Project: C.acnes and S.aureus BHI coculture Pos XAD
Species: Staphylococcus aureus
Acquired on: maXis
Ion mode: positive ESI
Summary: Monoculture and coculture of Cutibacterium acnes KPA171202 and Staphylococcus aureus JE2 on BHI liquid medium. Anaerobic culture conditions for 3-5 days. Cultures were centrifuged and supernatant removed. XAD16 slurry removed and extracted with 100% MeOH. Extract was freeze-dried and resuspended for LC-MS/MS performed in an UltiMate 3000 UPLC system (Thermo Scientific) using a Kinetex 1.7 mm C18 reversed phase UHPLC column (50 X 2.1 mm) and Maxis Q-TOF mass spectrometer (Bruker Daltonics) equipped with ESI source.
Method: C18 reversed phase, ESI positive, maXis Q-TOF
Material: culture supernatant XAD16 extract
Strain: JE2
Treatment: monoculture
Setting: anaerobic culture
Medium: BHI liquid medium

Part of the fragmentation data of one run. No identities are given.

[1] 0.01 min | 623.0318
mass | intensity
:--- | :---
393.970 | 202
413.976 | 140
415.975 | 124
455.987 | 204
475.993 | 231
477.989 | 374
540.007 | 961
541.009 | 114
558.016 | 335
623.031 | 999

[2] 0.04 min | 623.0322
mass | intensity
:--- | :---
393.969 | 203
413.975 | 143
415.973 | 134
455.987 | 185
475.994 | 197
477.990 | 355
540.006 | 991
541.008 | 132
558.016 | 332
623.033 | 999

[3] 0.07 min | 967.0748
mass | intensity
:--- | :---
267.948 | 39
921.874 | 36
921.931 | 117
922.015 | 999
923.022 | 169
924.019 | 55

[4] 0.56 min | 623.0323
mass | intensity
:--- | :---
393.970 | 221
413.976 | 156
415.971 | 141
455.985 | 204
475.992 | 243
477.988 | 398
540.005 | 999
541.008 | 128
558.015 | 354
623.032 | 992

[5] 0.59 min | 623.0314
mass | intensity
:--- | :---
393.971 | 203
413.977 | 159
415.970 | 125
455.987 | 189
475.994 | 246
477.988 | 383
540.007 | 999
541.009 | 109
558.017 | 330
623.032 | 943

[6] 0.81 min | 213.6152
mass | intensity
:--- | :---
110.071 | 999
111.073 | 58
112.087 | 50
115.086 | 49
152.071 | 56
156.077 | 345
162.104 | 126
185.104 | 100
207.123 | 103
211.119 | 259

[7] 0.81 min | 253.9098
mass | intensity
:--- | :---
110.071 | 999
111.074 | 88
129.102 | 185
156.077 | 806
176.118 | 209
183.149 | 123
195.113 | 76
221.140 | 88
231.123 | 475
249.133 | 126

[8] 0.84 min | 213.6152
mass | intensity
:--- | :---
95.060 | 58
110.071 | 999
111.073 | 71
112.086 | 41
152.070 | 44
156.077 | 350
162.101 | 117
185.101 | 49
207.124 | 130
211.118 | 238

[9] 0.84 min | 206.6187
mass | intensity
:--- | :---
110.071 | 999
112.088 | 55
122.073 | 39
129.102 | 103
130.049 | 81
130.084 | 45
156.075 | 132
166.058 | 43
175.117 | 77
176.118 | 121

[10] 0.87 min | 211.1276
mass | intensity
:--- | :---
110.070 | 999
111.072 | 31
112.111 | 39
129.100 | 89
138.063 | 35
156.075 | 364
162.102 | 60
183.150 | 53
190.099 | 49
207.119 | 43

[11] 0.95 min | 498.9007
mass | intensity
:--- | :---
158.963 | 999
177.061 | 135
191.074 | 168
226.951 | 591
327.060 | 85
347.156 | 82
357.076 | 79
365.100 | 93
430.203 | 437
432.258 | 93

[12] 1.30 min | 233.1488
mass | intensity
:--- | :---
110.071 | 999
111.070 | 61
129.102 | 55
154.073 | 55
162.103 | 152
166.060 | 98
184.958 | 94
190.093 | 51
207.125 | 141
217.108 | 140
